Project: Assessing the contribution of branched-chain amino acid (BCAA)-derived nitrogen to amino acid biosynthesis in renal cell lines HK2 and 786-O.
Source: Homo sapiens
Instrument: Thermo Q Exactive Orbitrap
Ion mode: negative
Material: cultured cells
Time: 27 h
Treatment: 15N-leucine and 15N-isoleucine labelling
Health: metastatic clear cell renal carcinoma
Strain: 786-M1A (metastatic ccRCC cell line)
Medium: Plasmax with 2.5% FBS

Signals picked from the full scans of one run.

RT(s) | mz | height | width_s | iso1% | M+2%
791 | 91.022 | 2.0e6 | 13 | - | -
793 | 166.974 | 2.9e6 | 10 | 3 | -
795 | 506.984 | 1.7e6 | 37 | 16 | -
796 | 505.987 | 5.6e6 | 37 | - | -
797 | 143.107 | 1.1e6 | 39 | - | -
800 | 274.871 | 1.3e6 | 33 | - | -
801 | 133.014 | 1.1e6 | 47 | - | -
802 | 96.969 | 1.7e7 | 38 | - | -
808 | 91.022 | 2.0e6 | 18 | - | -
810 | 94.980 | 4.9e6 | 53 | 0 | -
810 | 87.045 | 1.3e6 | 16 | - | -
814 | 87.045 | 1.3e6 | 32 | - | -
815 | 191.019 | 5.7e7 | 27 | 7 | 1
815 | 111.008 | 2.9e6 | 23 | 5 | -
815 | 91.022 | 2.0e6 | 60 | - | -
822 | 157.123 | 1.0e6 | 18 | - | -
825 | 94.980 | 5.0e6 | 10 | - | -
825 | 115.076 | 1.9e6 | 40 | - | -
826 | 100.985 | 1.9e6 | 20 | - | -
828 | 90.971 | 2.5e6 | 32 | - | -
834 | 94.980 | 5.0e6 | 5 | 1 | -
834 | 482.960 | 1.5e6 | 36 | - | -
834 | 153.066 | 1.2e6 | 6 | 7 | -
835 | 101.060 | 1.8e6 | 262 | - | -
835 | 157.123 | 9.9e5 | 11 | - | -
839 | 94.980 | 5.0e6 | 5 | - | -
841 | 579.026 | 1.4e6 | 10 | 30 | 8
844 | 172.957 | 1.3e6 | 10 | - | -
845 | 90.971 | 2.6e6 | 20 | - | -
848 | 87.045 | 1.2e6 | 35 | - | -
848 | 143.107 | 1.1e6 | 247 | - | -
857 | 94.980 | 5.3e6 | 24 | - | -
869 | 115.076 | 1.8e6 | 20 | - | -
874 | 91.022 | 1.8e6 | 8 | - | -
880 | 194.905 | 8.0e6 | 144 | - | -
880 | 90.971 | 2.8e6 | 29 | - | -
880 | 272.882 | 1.5e6 | 119 | - | -
882 | 320.061 | 5.8e6 | 10 | 7 | 2
882 | 302.051 | 1.3e6 | 10 | 8 | -
882 | 195.905 | 1.3e6 | 144 | 10 | 4
883 | 91.022 | 1.8e6 | 9 | - | -
886 | 115.076 | 1.8e6 | 102 | - | -
896 | 94.980 | 5.6e6 | 5 | - | -
898 | 172.957 | 2.4e6 | 54 | - | -
900 | 91.022 | 1.9e6 | 14 | - | -
901 | 94.980 | 5.8e6 | 13 | - | -
901 | 116.928 | 2.8e6 | 201 | - | -
911 | 96.969 | 3.9e6 | 12 | - | -
914 | 172.957 | 2.8e6 | 32 | - | -
914 | 145.098 | 1.0e6 | 13 | 7 | -
915 | 94.980 | 5.8e6 | 15 | 0 | -
917 | 87.045 | 1.2e6 | 27 | - | -
927 | 91.022 | 1.8e6 | 12 | - | -
935 | 91.022 | 1.7e6 | 11 | - | -
937 | 94.980 | 5.8e6 | 18 | - | -
939 | 91.022 | 1.9e6 | 17 | - | -
939 | 87.045 | 1.2e6 | 9 | - | -
942 | 172.957 | 2.4e6 | 81 | - | -
946 | 87.045 | 1.1e6 | 5 | - | -
950 | 94.980 | 5.7e6 | 14 | - | -
950 | 87.045 | 1.2e6 | 6 | - | -
951 | 96.969 | 2.7e6 | 27 | - | -
953 | 90.971 | 3.5e6 | 12 | - | -
955 | 91.022 | 1.8e6 | 8 | - | -
957 | 100.985 | 2.4e6 | 132 | - | -
957 | 87.045 | 1.2e6 | 13 | - | -
970 | 94.980 | 5.8e6 | 17 | - | -
970 | 87.045 | 1.2e6 | 23 | - | -
978 | 90.971 | 3.6e6 | 9 | - | -
989 | 94.980 | 5.6e6 | 37 | - | -
989 | 100.985 | 2.9e6 | 32 | - | -
990 | 91.022 | 1.9e6 | 22 | - | -
993 | 90.971 | 3.6e6 | 6 | - | -
1002 | 87.045 | 1.1e6 | 8 | - | -
1003 | 94.980 | 5.3e6 | 6 | - | -
1011 | 87.045 | 1.1e6 | 5 | - | -
1016 | 172.957 | 1.8e6 | 24 | - | -
1021 | 94.980 | 5.5e6 | 24 | - | -
1021 | 90.971 | 3.8e6 | 5 | - | -
1022 | 100.985 | 4.0e6 | 31 | - | -
1022 | 87.045 | 1.2e6 | 6 | - | -
1026 | 90.971 | 3.9e6 | 18 | - | -
1030 | 100.985 | 4.8e6 | 8 | - | -
1034 | 93.034 | 1.9e6 | 66 | - | -
1034 | 87.045 | 1.2e6 | 14 | - | -
1035 | 100.985 | 1.2e7 | 5 | - | -
1035 | 91.022 | 2.0e6 | 27 | - | -
1035 | 115.076 | 1.7e6 | 54 | - | -
1037 | 166.957 | 2.0e6 | 5 | - | -
1039 | 156.942 | 2.5e6 | 15 | 1 | 16
1039 | 105.936 | 1.0e6 | 4 | - | -
1040 | 166.957 | 1.8e7 | 5 | - | -
1042 | 162.959 | 5.6e7 | 5 | - | -
1042 | 222.914 | 1.7e6 | 61 | - | -
1043 | 96.988 | 2.9e6 | 6 | - | -
1043 | 91.022 | 1.7e6 | 6 | - | -
1043 | 262.906 | 1.3e6 | 25 | - | -
1043 | 87.045 | 1.2e6 | 24 | - | -
1044 | 291.894 | 1.0e6 | 19 | - | -
1045 | 94.980 | 3.4e6 | 19 | - | -
1045 | 328.878 | 1.2e6 | 23 | - | -
1045 | 311.890 | 1.1e6 | 18 | - | -
1048 | 96.988 | 3.5e6 | 5 | - | -
1048 | 168.972 | 1.1e6 | 23 | - | -
1049 | 184.967 | 4.0e7 | 25 | 2 | -
1049 | 166.957 | 3.6e7 | 9 | - | -
1049 | 312.913 | 2.4e7 | 18 | 4 | -
1049 | 364.872 | 1.1e6 | 14 | - | -
1049 | 228.919 | 1.1e6 | 20 | - | -
1049 | 560.314 | 1.0e6 | 11 | 55 | -
1050 | 162.959 | 1.3e8 | 20 | 1 | 1
1050 | 400.867 | 1.1e8 | 15 | 5 | 2
1050 | 334.895 | 9.3e7 | 18 | 4 | -
1050 | 294.903 | 7.7e7 | 18 | 3 | 2
1050 | 440.859 | 3.6e7 | 15 | 5 | 3
1050 | 268.923 | 3.2e7 | 18 | 3 | 2
1050 | 718.759 | 7.4e6 | 13 | 10 | 5
1050 | 559.813 | 5.3e6 | 11 | 10 | -
1050 | 202.952 | 4.3e6 | 19 | - | -
1050 | 378.885 | 3.8e6 | 16 | 4 | -
1050 | 632.790 | 3.6e6 | 10 | 14 | -
1050 | 685.772 | 3.4e6 | 11 | 11 | -
1050 | 256.926 | 3.2e6 | 18 | - | -
1050 | 579.808 | 3.0e6 | 10 | 9 | -
1050 | 348.387 | 3.0e6 | 13 | 53 | -
1050 | 190.954 | 2.9e6 | 22 | - | -
1050 | 204.970 | 2.9e6 | 20 | - | -
1050 | 356.903 | 2.7e6 | 18 | 6 | -
1050 | 296.918 | 2.4e6 | 16 | - | -
1050 | 270.942 | 2.4e6 | 18 | - | -
1050 | 738.755 | 2.0e6 | 10 | - | -
1050 | 468.854 | 1.2e6 | 13 | - | -
1052 | 228.931 | 1.4e8 | 20 | 3 | 1
1052 | 188.939 | 5.9e7 | 22 | 2 | 1
1052 | 122.967 | 3.9e7 | 24 | - | -
1052 | 347.885 | 3.2e7 | 14 | 5 | -
1052 | 367.881 | 2.9e7 | 14 | 5 | -
1052 | 612.795 | 2.8e7 | 14 | 7 | 3
1052 | 506.831 | 2.5e7 | 15 | 7 | 3
1052 | 206.949 | 2.4e7 | 22 | 3 | 2
1052 | 144.975 | 1.9e7 | 25 | 3 | 2
1052 | 272.921 | 1.4e7 | 20 | 4 | 2
1052 | 546.823 | 1.3e7 | 14 | 7 | 5
1052 | 484.849 | 8.7e6 | 15 | 7 | 4
1052 | 80.011 | 6.3e6 | 28 | - | -
1052 | 665.777 | 5.2e6 | 10 | 13 | -
1052 | 171.960 | 4.4e6 | 18 | - | -
1052 | 277.924 | 3.9e6 | 16 | 4 | -
1052 | 652.788 | 3.4e6 | 14 | 12 | 66
1052 | 401.369 | 2.9e6 | 11 | - | -
1052 | 453.849 | 2.8e6 | 11 | - | -
1052 | 343.895 | 2.7e6 | 16 | 5 | -
1052 | 362.890 | 2.5e6 | 15 | - | -
1052 | 310.934 | 2.2e6 | 16 | - | -
1052 | 590.813 | 1.9e6 | 14 | - | -
1052 | 376.906 | 1.7e6 | 16 | - | -
1052 | 389.876 | 1.7e6 | 11 | - | -
1052 | 402.883 | 1.6e6 | 16 | - | -
1052 | 416.898 | 1.6e6 | 15 | - | -
1052 | 601.804 | 1.3e6 | 10 | - | -
1052 | 449.860 | 1.2e6 | 15 | - | -
1052 | 482.870 | 1.1e6 | 15 | - | -
1053 | 100.985 | 6.7e7 | 29 | - | -
1053 | 166.957 | 3.6e7 | 8 | 2 | 2
1053 | 140.978 | 1.6e7 | 25 | 2 | -
1053 | 96.988 | 4.0e6 | 15 | - | -
1053 | 314.899 | 2.9e6 | 15 | - | -
1053 | 246.942 | 2.8e6 | 20 | - | -
1053 | 368.383 | 2.2e6 | 14 | 65 | -
1053 | 145.983 | 1.4e6 | 23 | - | -
1053 | 182.988 | 1.2e6 | 24 | - | -
1053 | 526.825 | 1.2e6 | 10 | - | -
1054 | 336.900 | 1.6e6 | 18 | - | -
1054 | 124.001 | 1.2e6 | 25 | - | -
1055 | 620.782 | 1.9e6 | 9 | 19 | -
1055 | 673.764 | 1.5e6 | 8 | 8 | -
1055 | 693.759 | 1.0e6 | 8 | - | -
1055 | 587.795 | 1.0e6 | 10 | - | -
1057 | 116.959 | 3.3e6 | 5 | - | -
1057 | 567.800 | 1.7e6 | 9 | - | -
1057 | 461.836 | 1.1e6 | 9 | - | -
1057 | 100.001 | 9.8e5 | 22 | - | -
1057 | 237.931 | 9.8e5 | 20 | - | -
1058 | 408.854 | 7.6e6 | 10 | 9 | -
1058 | 355.872 | 6.4e6 | 10 | 13 | -
1058 | 628.769 | 6.2e6 | 10 | 10 | 8
1058 | 375.868 | 5.1e6 | 10 | - | -
1058 | 562.797 | 4.3e6 | 12 | 8 | 11
1058 | 734.733 | 2.2e6 | 10 | 8 | -
1058 | 668.762 | 1.1e6 | 10 | - | -
1059 | 456.833 | 8.5e6 | 12 | 7 | 9
1059 | 522.805 | 7.1e6 | 12 | 6 | 9
1059 | 500.823 | 4.0e6 | 12 | 6 | 7
1059 | 394.860 | 1.6e6 | 13 | - | -
1059 | 383.855 | 1.4e6 | 12 | 27 | -
1061 | 310.877 | 2.7e7 | 14 | 4 | 7
1061 | 416.841 | 2.3e7 | 13 | 6 | 6
1061 | 350.869 | 2.1e7 | 13 | 4 | 7
1061 | 95.985 | 2.4e6 | 7 | - | -
1061 | 363.859 | 2.1e6 | 10 | 17 | -
1061 | 328.887 | 1.7e6 | 14 | - | -
1062 | 244.905 | 3.3e7 | 16 | 2 | 7
1062 | 538.778 | 3.2e6 | 10 | 6 | 17
1062 | 472.807 | 2.9e6 | 13 | 10 | 19
1062 | 644.743 | 2.5e6 | 10 | - | -
1062 | 516.797 | 2.0e6 | 10 | - | -
1062 | 578.771 | 1.6e6 | 12 | - | -
1062 | 156.951 | 1.5e6 | 8 | - | -
1062 | 424.828 | 1.4e6 | 9 | 20 | -
1062 | 284.897 | 1.3e6 | 14 | - | -
1063 | 204.912 | 2.9e7 | 17 | 2 | 8
1063 | 178.933 | 1.4e7 | 14 | 2 | 8
1063 | 432.814 | 7.5e6 | 12 | 5 | 14
1063 | 288.895 | 4.2e6 | 17 | 5 | 9
1063 | 222.923 | 1.5e6 | 18 | - | -
1063 | 372.877 | 1.2e6 | 14 | - | -
1064 | 138.941 | 7.1e6 | 18 | - | -
1064 | 366.843 | 6.5e6 | 13 | 4 | 14
1066 | 182.931 | 1.1e7 | 18 | - | -
1066 | 326.851 | 8.4e6 | 13 | 4 | 13
1066 | 200.941 | 5.6e6 | 19 | - | -
1066 | 448.789 | 2.2e6 | 12 | 6 | 21
1066 | 304.869 | 1.9e6 | 13 | - | -
1066 | 554.753 | 1.2e6 | 12 | - | -
1067 | 220.886 | 8.9e6 | 16 | 3 | 14
1067 | 260.879 | 8.2e6 | 16 | 3 | 14
1067 | 160.949 | 6.5e6 | 22 | 3 | 7
1067 | 139.975 | 4.7e6 | 16 | - | -
1067 | 95.985 | 3.3e6 | 15 | - | -
1067 | 156.951 | 1.8e6 | 13 | - | -
1067 | 342.824 | 1.7e6 | 13 | - | -
1067 | 382.817 | 1.6e6 | 13 | - | -
1067 | 90.971 | 1.2e6 | 8 | - | -
1067 | 276.853 | 1.1e6 | 12 | - | -
1068 | 116.959 | 1.3e7 | 21 | 1 | 8
1068 | 93.034 | 1.7e6 | 23 | - | -
1070 | 198.905 | 1.2e6 | 15 | - | -
1075 | 87.045 | 1.1e6 | 17 | - | -
1076 | 93.034 | 1.9e6 | 57 | - | -
1077 | 115.076 | 1.8e6 | 15 | - | -
1080 | 100.985 | 2.0e7 | 11 | - | -
1080 | 91.022 | 2.0e6 | 36 | - | -
1083 | 115.076 | 1.7e6 | 11 | - | -
1085 | 91.022 | 2.0e6 | 14 | - | -
1088 | 94.993 | 1.0e6 | 6 | - | -
1090 | 94.980 | 4.5e6 | 37 | - | -
1090 | 90.971 | 3.1e6 | 5 | - | -
1094 | 100.985 | 1.3e7 | 8 | - | -
1100 | 87.045 | 1.3e6 | 23 | - | -
1105 | 100.985 | 1.1e7 | 23 | - | -
1105 | 156.942 | 1.8e6 | 5 | - | -
1107 | 91.022 | 2.0e6 | 11 | - | -
1109 | 115.076 | 1.7e6 | 36 | - | -
1110 | 156.942 | 1.7e6 | 17 | - | -
1112 | 90.971 | 3.8e6 | 22 | - | -
1114 | 87.045 | 1.2e6 | 10 | - | -
1114 | 116.959 | 9.8e5 | 13 | - | -
1115 | 94.993 | 1.2e6 | 32 | - | -
1118 | 90.971 | 3.7e6 | 4 | - | -
1118 | 91.022 | 1.9e6 | 12 | - | -
1121 | 87.045 | 1.2e6 | 8 | - | -
1127 | 94.980 | 4.8e6 | 6 | - | -
1127 | 156.942 | 1.4e6 | 6 | - | -
1128 | 172.957 | 1.0e6 | 6 | - | -
1135 | 94.980 | 4.8e6 | 8 | - | -
1135 | 156.942 | 1.3e6 | 9 | - | -
1139 | 172.957 | 1.1e6 | 18 | - | -
1143 | 87.045 | 1.2e6 | 19 | - | -
1146 | 156.942 | 1.2e6 | 9 | - | -
1148 | 94.980 | 4.6e6 | 5 | - | -
1149 | 94.993 | 1.5e6 | 30 | - | -
1150 | 94.980 | 4.8e6 | 14 | - | -
1152 | 91.022 | 1.9e6 | 18 | - | -
1155 | 93.034 | 1.7e6 | 25 | - | -
1158 | 87.045 | 1.2e6 | 14 | - | -
1161 | 100.985 | 4.3e6 | 17 | - | -
1161 | 91.022 | 1.9e6 | 10 | - | -
1162 | 90.971 | 4.4e6 | 14 | - | -
1166 | 100.985 | 3.4e6 | 5 | - | -
1170 | 87.045 | 1.2e6 | 9 | - | -
1174 | 94.980 | 4.9e6 | 30 | - | -
1175 | 94.993 | 1.6e6 | 27 | - | -
1176 | 156.942 | 1.1e6 | 8 | - | -
1179 | 91.022 | 2.0e6 | 7 | - | -
1183 | 100.985 | 9.7e6 | 4 | - | -
1183 | 194.905 | 5.1e6 | 23 | - | -
1183 | 116.928 | 4.5e6 | 5 | - | -
1183 | 184.967 | 2.9e6 | 5 | - | -
1183 | 162.959 | 2.2e6 | 5 | - | -
1183 | 156.942 | 2.1e6 | 15 | 1 | 1
1183 | 122.967 | 1.8e6 | 5 | - | -
1183 | 166.957 | 1.5e6 | 5 | - | -
1183 | 96.969 | 1.4e6 | 201 | - | -
1183 | 228.931 | 1.4e6 | 5 | - | -
1183 | 188.939 | 1.2e6 | 5 | - | -
1183 | 140.978 | 1.1e6 | 5 | - | -
1184 | 91.022 | 1.9e6 | 14 | - | -
1184 | 87.045 | 1.2e6 | 57 | - | -
1185 | 94.993 | 1.8e6 | 17 | - | -
1188 | 94.980 | 4.8e6 | 23 | - | -
1206 | 94.993 | 1.9e6 | 18 | - | -
1206 | 156.942 | 1.0e6 | 21 | - | -
1214 | 91.022 | 1.9e6 | 25 | - | -
1219 | 100.985 | 2.8e6 | 28 | - | -
1220 | 90.971 | 4.5e6 | 7 | - | -
1226 | 156.942 | 9.8e5 | 14 | - | -
1235 | 94.993 | 2.0e6 | 22 | - | -
1235 | 87.045 | 1.2e6 | 6 | - | -
1241 | 90.971 | 4.7e6 | 27 | - | -
1243 | 94.993 | 2.2e6 | 9 | - | -
1244 | 91.022 | 1.9e6 | 9 | - | -
1248 | 94.980 | 4.5e6 | 8 | - | -
1249 | 90.971 | 4.7e6 | 13 | - | -
1250 | 94.980 | 4.7e6 | 10 | - | -
1261 | 87.045 | 1.2e6 | 37 | - | -
1262 | 90.971 | 4.4e6 | 5 | - | -
1268 | 91.022 | 1.9e6 | 18 | - | -
1271 | 94.980 | 4.9e6 | 23 | - | -
1272 | 172.957 | 1.2e6 | 28 | - | -
1280 | 172.957 | 1.4e6 | 6 | - | -
1285 | 91.022 | 2.0e6 | 21 | - | -
1286 | 87.045 | 1.2e6 | 12 | - | -
1292 | 94.980 | 4.5e6 | 10 | - | -
1292 | 90.971 | 2.2e6 | 23 | - | -
1299 | 94.980 | 4.5e6 | 16 | - | -
1299 | 172.957 | 1.6e6 | 24 | - | -
1300 | 94.980 | 4.4e6 | 4 | - | -
1300 | 105.936 | 1.3e6 | 30 | - | -
1303 | 91.022 | 1.9e6 | 26 | - | -
1303 | 87.045 | 1.2e6 | 12 | - | -
1303 | 146.965 | 1.0e6 | 13 | - | -
1308 | 87.045 | 1.2e6 | 18 | - | -
1308 | 146.965 | 1.0e6 | 9 | - | -
1311 | 105.936 | 1.2e6 | 49 | - | -
1315 | 115.076 | 1.7e6 | 25 | - | -
1320 | 172.957 | 1.8e6 | 17 | - | -
1326 | 91.022 | 1.9e6 | 13 | - | -
1329 | 94.980 | 4.2e6 | 19 | - | -
1334 | 91.022 | 1.9e6 | 10 | - | -
1342 | 87.045 | 1.2e6 | 32 | - | -
1343 | 91.022 | 1.9e6 | 16 | - | -
1350 | 115.076 | 1.8e6 | 39 | - | -
1361 | 87.045 | 1.3e6 | 19 | - | -
1380 | 93.034 | 2.0e6 | 101 | - | -
1381 | 87.045 | 1.2e6 | 8 | - | -
1387 | 91.022 | 1.8e6 | 12 | - | -
1392 | 91.022 | 1.8e6 | 13 | - | -
1405 | 172.957 | 2.3e6 | 85 | - | -
1413 | 91.022 | 1.8e6 | 19 | - | -
1414 | 115.076 | 1.8e6 | 50 | - | -
1416 | 105.936 | 1.2e6 | 65 | - | -
1417 | 94.980 | 4.2e6 | 48 | - | -
1417 | 172.957 | 2.4e6 | 12 | - | -
1417 | 87.045 | 1.2e6 | 37 | - | -
1426 | 105.936 | 1.3e6 | 8 | - | -
1427 | 87.045 | 1.2e6 | 14 | - | -
1432 | 172.957 | 2.6e6 | 14 | - | -
1432 | 115.076 | 1.7e6 | 14 | - | -
1438 | 115.076 | 1.6e6 | 7 | - | -
1442 | 91.022 | 1.8e6 | 12 | - | -
1462 | 87.045 | 1.2e6 | 30 | - | -
1464 | 93.034 | 2.0e6 | 89 | - | -
1464 | 91.022 | 1.9e6 | 9 | - | -
1465 | 115.076 | 1.8e6 | 37 | - | -
1467 | 172.957 | 2.5e6 | 44 | - | -
1469 | 94.980 | 4.1e6 | 44 | - | -
1469 | 91.022 | 1.8e6 | 10 | - | -
1478 | 87.045 | 1.2e6 | 15 | - | -
1479 | 94.980 | 3.8e6 | 5 | - | -
1491 | 91.022 | 1.9e6 | 18 | - | -
